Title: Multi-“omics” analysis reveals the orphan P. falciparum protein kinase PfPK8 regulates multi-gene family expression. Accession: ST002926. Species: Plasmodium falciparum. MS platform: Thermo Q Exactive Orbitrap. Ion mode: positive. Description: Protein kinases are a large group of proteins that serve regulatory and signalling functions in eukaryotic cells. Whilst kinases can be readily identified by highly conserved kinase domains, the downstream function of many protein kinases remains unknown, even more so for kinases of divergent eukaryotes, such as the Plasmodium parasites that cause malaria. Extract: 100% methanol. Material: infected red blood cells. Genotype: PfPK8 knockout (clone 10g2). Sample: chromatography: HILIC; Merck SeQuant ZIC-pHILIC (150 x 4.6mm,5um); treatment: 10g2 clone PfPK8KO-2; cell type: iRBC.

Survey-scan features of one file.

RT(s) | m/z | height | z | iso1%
1004 | 248.124 | 1.4e5 | - | -
1005 | 276.155 | 8.8e5 | 1 | 13
1005 | 120.966 | 2.1e5 | - | -
1005 | 424.192 | 1.5e5 | - | -
1005 | 633.257 | 1.2e5 | - | -
1007 | 100.112 | 2.5e5 | - | -
1007 | 746.098 | 1.6e5 | 1 | 17
1008 | 340.081 | 1.1e6 | 1 | 15
1008 | 351.250 | 1.3e5 | - | -
1009 | 449.077 | 6.8e5 | 1 | 18
1009 | 600.225 | 1.8e5 | - | -
1009 | 362.062 | 1.8e5 | - | -
1009 | 465.050 | 1.4e5 | - | -
1009 | 203.007 | 1.2e5 | - | -
1013 | 277.103 | 9.1e5 | 1 | 11
1013 | 205.068 | 2.3e5 | - | -
1013 | 290.145 | 1.3e5 | - | -
1014 | 285.069 | 3.0e5 | - | -
1015 | 232.140 | 1.4e5 | - | -
1016 | 244.079 | 1.3e5 | - | -
1017 | 383.116 | 9.4e5 | 1 | 15
1017 | 219.026 | 5.1e5 | - | -
1018 | 528.187 | 5.1e5 | 1 | 36
1018 | 100.112 | 2.3e5 | - | -
1018 | 340.314 | 2.2e5 | 2 | 43
1018 | 264.091 | 1.7e5 | - | -
1018 | 278.063 | 1.3e5 | - | -
1018 | 231.097 | 1.3e5 | - | -
1020 | 283.019 | 3.9e5 | - | -
1021 | 340.191 | 1.2e5 | - | -
1022 | 271.054 | 5.9e5 | 1 | 10
1023 | 352.701 | 1.7e5 | 2 | 47
1024 | 171.113 | 4.7e5 | - | -
1024 | 340.205 | 3.1e5 | 2 | 47
1024 | 284.222 | 2.4e5 | - | -
1024 | 130.966 | 2.2e5 | - | -
1024 | 245.077 | 2.0e5 | - | -
1024 | 133.086 | 1.7e5 | - | -
1024 | 287.027 | 1.7e5 | - | -
1024 | 120.966 | 1.5e5 | - | -
1024 | 116.011 | 1.4e5 | - | -
1026 | 340.303 | 4.4e5 | 2 | 46
1026 | 395.123 | 2.6e5 | - | -
1026 | 453.410 | 1.6e5 | - | -
1027 | 712.129 | 4.1e5 | - | -
1027 | 247.140 | 1.6e5 | - | -
1029 | 733.107 | 4.4e5 | 1 | 35
1029 | 484.115 | 1.8e5 | - | -
1030 | 635.140 | 9.6e5 | 1 | 28
1030 | 713.125 | 2.9e5 | 1 | 25
1031 | 340.224 | 2.8e5 | - | -
1031 | 651.114 | 2.0e5 | 1 | 39
1031 | 168.990 | 2.0e5 | - | -
1031 | 831.076 | 1.8e5 | - | -
1036 | 556.138 | 1.4e5 | - | -
1036 | 419.315 | 1.2e5 | - | -
1038 | 142.948 | 1.2e5 | - | -
1039 | 340.315 | 2.5e5 | 2 | 41
1039 | 340.717 | 1.9e5 | - | -
1039 | 453.276 | 1.6e5 | - | -
1039 | 217.068 | 1.4e5 | - | -
1040 | 287.147 | 1.4e5 | - | -
1044 | 337.172 | 2.8e5 | 1 | 14
1046 | 142.939 | 1.9e5 | - | -
1048 | 212.112 | 8.9e5 | - | -
1048 | 183.086 | 4.3e5 | - | -
1048 | 137.983 | 3.0e5 | - | -
1048 | 116.011 | 2.2e5 | - | -
1048 | 257.932 | 1.5e5 | - | -
1048 | 230.995 | 1.4e5 | - | -
1048 | 196.133 | 1.2e5 | - | -
1048 | 200.113 | 1.1e5 | - | -
1049 | 176.961 | 2.2e5 | - | -
1049 | 167.034 | 2.1e5 | - | -
1049 | 105.029 | 1.3e5 | - | -
1051 | 133.028 | 6.2e5 | - | -
1051 | 310.009 | 4.8e5 | - | -
1051 | 248.022 | 4.1e5 | - | -
1051 | 252.977 | 2.8e5 | - | -
1051 | 367.971 | 1.2e5 | - | -
1052 | 292.982 | 1.1e5 | - | -
1054 | 340.224 | 3.0e5 | - | -
1054 | 339.754 | 1.3e5 | - | -
1055 | 279.686 | 1.8e5 | 2 | 39
1057 | 120.966 | 1.7e5 | - | -
1059 | 210.061 | 1.3e6 | - | -
1059 | 347.229 | 3.3e5 | 1 | 23
1061 | 340.204 | 2.0e5 | 2 | 40
1063 | 356.076 | 1.2e6 | 1 | 12
1063 | 215.016 | 9.8e5 | 1 | 7
1063 | 193.034 | 1.8e5 | - | -
1064 | 378.058 | 3.5e5 | - | -
1064 | 230.990 | 3.3e5 | - | -
1064 | 120.966 | 1.2e5 | - | -
1065 | 340.303 | 3.9e5 | 2 | 43
1065 | 453.410 | 1.4e5 | - | -
1068 | 444.031 | 1.2e5 | - | -
1070 | 606.084 | 6.1e5 | 1 | 20
1070 | 205.118 | 5.4e5 | 1 | 8
1070 | 163.075 | 1.4e5 | - | -
1071 | 628.065 | 1.5e5 | - | -
1073 | 319.161 | 2.8e5 | 1 | 16
1074 | 464.081 | 5.9e5 | - | -
1074 | 306.093 | 3.4e5 | - | -
1074 | 476.209 | 1.8e5 | - | -
1074 | 258.181 | 1.6e5 | - | -
1074 | 340.327 | 1.2e5 | - | -
1077 | 340.303 | 4.1e5 | 2 | 43
1077 | 453.411 | 1.4e5 | - | -
1080 | 242.642 | 1.1e6 | 2 | 26
1080 | 195.065 | 1.2e5 | - | -
1083 | 262.140 | 2.6e5 | - | -
1084 | 279.158 | 4.9e5 | 1 | 17
1084 | 340.224 | 3.2e5 | - | -
1084 | 235.689 | 1.2e5 | - | -
1087 | 424.102 | 1.0e6 | 1 | 18
1087 | 446.085 | 1.9e5 | - | -
1088 | 454.848 | 1.1e5 | - | -
1090 | 304.161 | 6.1e5 | 1 | 14
1090 | 466.113 | 2.7e5 | 1 | 17
1090 | 120.966 | 1.5e5 | - | -
1091 | 100.112 | 5.0e5 | - | -
1092 | 340.216 | 4.8e5 | - | -
1095 | 337.172 | 2.9e5 | - | -
1095 | 276.156 | 2.8e5 | - | -
1096 | 340.303 | 2.8e5 | - | -
1098 | 392.130 | 1.3e5 | - | -
1099 | 340.315 | 2.8e5 | - | -
1099 | 340.717 | 1.9e5 | - | -
1103 | 340.303 | 4.7e5 | - | -
1103 | 340.020 | 2.7e5 | - | -
1103 | 340.204 | 2.3e5 | - | -
1103 | 453.410 | 1.6e5 | - | -
1105 | 234.077 | 1.4e5 | - | -
1105 | 344.975 | 1.2e5 | - | -
1107 | 506.174 | 1.2e5 | - | -
1108 | 340.216 | 4.6e5 | - | -
1109 | 120.966 | 1.9e5 | - | -
1109 | 302.565 | 1.2e5 | - | -
1111 | 340.304 | 3.1e5 | - | -
1114 | 340.316 | 1.7e5 | 2 | 45
1118 | 340.204 | 2.9e5 | - | -
1118 | 340.804 | 2.0e5 | - | -
1118 | 453.411 | 1.8e5 | - | -
1124 | 188.116 | 5.8e5 | 2 | 19
1125 | 340.303 | 4.5e5 | - | -
1125 | 340.225 | 3.3e5 | - | -
1125 | 375.223 | 3.0e5 | 1 | 25
1125 | 349.766 | 1.4e5 | - | -
1125 | 106.086 | 1.3e5 | - | -
1126 | 340.202 | 2.0e5 | - | -
1132 | 205.068 | 2.6e5 | - | -
1133 | 340.216 | 3.9e5 | 2 | 39
1133 | 340.314 | 2.2e5 | 2 | 42
1133 | 453.277 | 1.3e5 | - | -
1135 | 321.700 | 6.0e5 | 2 | 33
1136 | 642.392 | 2.0e5 | - | -
1140 | 340.304 | 4.2e5 | 2 | 41
1141 | 340.203 | 1.8e5 | - | -
1141 | 120.966 | 1.5e5 | - | -
1142 | 142.948 | 1.7e5 | - | -
1149 | 100.112 | 6.6e5 | - | -
1149 | 151.096 | 3.3e5 | - | -
1149 | 299.220 | 3.0e5 | - | -
1149 | 130.966 | 2.5e5 | - | -
1149 | 235.173 | 2.0e5 | 2 | 28
1149 | 186.136 | 1.9e5 | - | -
1149 | 302.565 | 1.3e5 | - | -
1149 | 120.966 | 1.2e5 | - | -
1149 | 196.133 | 1.2e5 | - | -
1149 | 147.065 | 1.2e5 | - | -
1150 | 150.027 | 1.2e5 | - | -
1152 | 340.215 | 4.6e5 | 2 | 40
1155 | 340.315 | 2.9e5 | - | -
1155 | 203.007 | 1.4e5 | - | -
1155 | 177.623 | 1.3e5 | - | -
1159 | 340.302 | 3.8e5 | - | -
1159 | 340.206 | 2.7e5 | - | -
1167 | 340.304 | 5.2e5 | 2 | 39
1167 | 340.225 | 3.8e5 | - | -
1167 | 340.203 | 1.8e5 | - | -
1167 | 453.411 | 1.7e5 | - | -
1168 | 322.077 | 2.1e5 | - | -
1168 | 412.304 | 1.4e5 | - | -
1170 | 340.215 | 4.0e5 | 2 | 43
1170 | 340.328 | 1.2e5 | - | -
1172 | 340.315 | 1.7e5 | - | -
1173 | 166.050 | 4.8e5 | 1 | 11
1173 | 104.071 | 3.3e5 | - | -
1173 | 133.072 | 2.1e5 | - | -
1173 | 340.192 | 1.2e5 | - | -
1173 | 233.042 | 1.2e5 | - | -
1174 | 206.152 | 6.2e5 | - | -
1175 | 104.114 | 3.2e5 | - | -
1176 | 206.654 | 1.7e5 | - | -
1177 | 217.068 | 3.5e5 | - | -
1177 | 186.136 | 1.3e5 | - | -
1177 | 294.206 | 1.2e5 | - | -
1178 | 104.098 | 3.2e5 | - | -
1178 | 88.076 | 1.2e5 | - | -
